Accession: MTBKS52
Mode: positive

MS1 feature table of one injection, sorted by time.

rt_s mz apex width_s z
1022 1027.501 2.8e1 4 -
1022 617.539 2.3e1 3 -
1022 182.183 2.3e1 7 -
1022 708.681 2.1e1 5 -
1023 624.599 4.9e1 5 -
1023 664.624 4.8e1 6 -
1023 686.602 3.3e1 3 -
1023 553.508 3.3e1 3 -
1023 487.341 3.2e1 10 -
1023 933.455 5.7e1 5 1
1023 621.399 4.1e1 4 -
1023 522.467 3.7e1 7 -
1023 600.499 3.1e1 4 -
1023 645.571 2.9e1 5 -
1023 508.449 2.8e1 6 -
1023 484.446 1.8e1 3 -
1024 129.991 4.4e1 27 -
1024 588.503 4.3e1 5 -
1024 730.658 2.0e1 6 -
1024 789.479 1.7e1 4 -
1024 731.679 1.5e1 5 -
1024 551.500 3.3e1 9 -
1024 147.930 1.5e1 4 -
1024 124.090 1.3e1 6 -
1025 524.481 5.3e1 16 -
1025 273.161 4.9e1 6 -
1025 579.529 4.7e1 6 -
1025 512.486 3.8e1 4 -
1025 563.493 3.7e1 11 -
1025 560.482 3.5e1 4 -
1025 603.531 2.5e1 3 -
1025 498.478 2.2e1 6 -
1025 712.637 2.0e1 5 -
1025 519.426 2.0e1 5 -
1025 537.874 1.5e1 4 -
1025 623.482 1.2e1 4 -
1025 427.272 2.5e1 8 -
1025 599.476 2.5e1 7 -
1025 506.445 2.4e1 11 -
1025 186.150 1.8e1 15 -
